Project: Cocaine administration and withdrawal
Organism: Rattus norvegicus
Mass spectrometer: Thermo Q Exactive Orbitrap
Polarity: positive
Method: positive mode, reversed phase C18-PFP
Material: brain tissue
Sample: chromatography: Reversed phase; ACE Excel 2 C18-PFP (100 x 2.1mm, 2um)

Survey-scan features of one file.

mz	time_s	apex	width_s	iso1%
845.0	180	3.8e4	4	-
606.4	180	3.5e4	4	-
827.6	180	3.3e4	8	-
689.6	180	3.1e4	4	-
880.9	180	2.9e4	5	-
725.4	180	2.7e4	7	-
700.4	180	2.6e4	3	-
766.5	180	8.7e4	5	-
674.1	180	7.7e4	3	-
346.2	180	7.5e4	2	-
636.9	180	5.7e4	6	-
836.8	180	3.4e4	2	-
714.2	180	3.0e4	3	-
348.3	180	3.0e4	2	-
835.3	180	2.9e4	4	-
885.4	180	2.9e4	2	-
765.6	181	1.0e5	5	-
897.8	181	7.6e4	3	39
614.1	181	6.8e4	4	-
347.3	181	6.6e4	2	-
211.1	181	6.0e4	8	-
807.4	181	5.9e4	3	-
838.9	181	5.0e4	2	-
225.2	181	5.0e4	3	-
462.2	181	4.3e4	2	-
628.4	181	4.0e4	2	-
819.4	181	3.3e4	3	74
572.2	181	3.2e4	4	-
899.8	181	3.0e4	3	-
677.4	181	2.7e4	6	-
349.2	181	2.7e4	2	-
576.8	181	2.6e4	3	-
905.1	181	1.1e5	3	78
958.5	181	8.7e4	2	-
759.1	181	4.6e4	5	-
939.3	181	4.4e4	2	-
808.1	181	4.3e4	4	-
629.3	181	4.1e4	10	-
790.4	181	3.4e4	8	-
643.7	181	3.0e4	5	-
668.2	181	2.9e4	7	-
735.7	182	9.3e4	5	-
704.5	182	8.4e4	4	-
782.2	182	6.0e4	5	-
616.3	182	5.8e4	4	-
897.2	182	5.6e4	2	80
792.1	182	4.1e4	4	-
358.2	182	3.8e4	3	-
618.6	182	3.4e4	5	-
778.0	182	9.7e4	3	35
780.3	182	6.8e4	5	78
713.7	182	6.4e4	2	-
810.6	182	5.4e4	3	-
566.5	182	4.6e4	4	-
806.0	182	4.2e4	7	-
943.7	182	4.0e4	3	-
666.5	182	3.6e4	4	-
654.1	182	3.5e4	6	-
796.3	182	3.4e4	9	-
322.2	182	3.1e4	3	-
999.6	182	3.1e4	5	-
994.7	182	3.0e4	8	-
975.8	182	2.9e4	3	-
964.7	182	2.9e4	3	-
903.9	182	2.8e4	5	-
774.4	182	8.4e4	6	-
707.7	182	7.2e4	3	-
784.5	182	4.8e4	7	-
550.3	182	4.8e4	2	41
966.4	182	3.7e4	2	-
547.8	182	3.0e4	2	-
796.7	182	2.9e4	11	-
860.8	182	2.6e4	4	-
943.2	182	2.6e4	8	-
683.1	182	2.6e4	3	-
772.6	183	6.7e4	5	-
332.2	183	4.0e4	2	-
643.0	183	3.6e4	5	-
847.0	183	2.9e4	5	-
811.2	183	1.0e5	3	-
788.5	183	8.5e4	2	-
867.2	183	5.4e4	5	-
719.7	183	4.7e4	3	-
867.9	183	3.9e4	2	-
709.0	183	3.3e4	2	-
973.9	183	2.6e4	8	77
821.4	184	8.6e4	3	-
749.9	184	7.0e4	5	-
776.7	184	5.8e4	4	-
411.3	184	5.1e4	2	-
801.9	184	5.0e4	4	-
665.5	184	3.9e4	4	-
684.1	184	3.8e4	3	-
791.6	184	3.1e4	5	-
834.4	184	2.9e4	4	-
855.7	184	2.6e4	5	-
795.7	184	6.5e4	9	-
788.2	184	5.6e4	8	-
775.2	184	5.3e4	4	-
749.0	184	5.1e4	3	-
